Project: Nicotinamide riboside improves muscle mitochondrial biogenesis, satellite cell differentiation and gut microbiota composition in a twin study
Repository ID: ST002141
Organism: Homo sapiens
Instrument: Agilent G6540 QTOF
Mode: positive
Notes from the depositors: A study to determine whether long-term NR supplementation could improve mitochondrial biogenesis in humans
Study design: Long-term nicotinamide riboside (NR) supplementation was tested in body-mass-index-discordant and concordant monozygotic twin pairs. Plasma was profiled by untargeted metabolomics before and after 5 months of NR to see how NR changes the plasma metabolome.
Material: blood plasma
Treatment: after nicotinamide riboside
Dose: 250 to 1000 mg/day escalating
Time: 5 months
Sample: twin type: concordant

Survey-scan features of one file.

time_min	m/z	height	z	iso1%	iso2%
6.35	225.133	6.0e2	-	-	-
6.35	150.013	5.3e2	-	-	-
6.35	377.973	5.2e2	-	-	-
6.35	112.039	4.4e2	-	-	-
6.35	453.396	4.3e2	-	-	-
6.35	428.381	4.1e2	-	-	-
6.36	104.071	1.8e3	-	-	-
6.36	203.064	7.5e2	-	-	-
6.37	190.119	1.4e3	-	-	-
6.37	223.154	6.3e2	-	-	-
6.37	242.224	5.9e2	-	-	-
6.37	333.300	5.4e2	-	-	-
6.37	451.052	4.2e2	-	-	-
6.38	308.295	8.5e2	-	-	-
6.38	276.198	6.1e2	-	-	-
6.38	280.091	5.1e2	-	-	-
6.38	111.091	4.6e2	-	-	-
6.38	156.113	4.1e2	-	-	-
6.38	628.494	3.9e2	-	-	-
6.38	137.069	3.7e2	-	-	-
6.39	243.287	6.2e2	-	-	-
6.39	182.986	3.9e2	-	-	-
6.40	487.944	1.1e3	-	-	-
6.40	493.085	7.9e2	-	-	-
6.40	708.502	6.6e2	-	-	-
6.40	384.974	4.3e2	-	-	-
6.40	523.852	4.1e2	-	-	-
6.41	1082.997	9.0e2	1	53	-
6.41	392.288	8.9e2	-	-	-
6.41	500.045	7.6e2	-	-	-
6.41	735.981	7.2e2	-	-	-
6.41	344.011	6.6e2	-	-	-
6.41	225.129	6.4e2	-	-	-
6.41	272.234	5.3e2	-	-	-
6.41	114.091	4.7e2	-	-	-
6.41	316.320	4.4e2	-	-	-
6.41	702.531	4.1e2	-	-	-
6.42	716.010	1.1e3	-	-	-
6.42	116.034	7.1e2	-	-	-
6.42	428.333	4.8e2	-	-	-
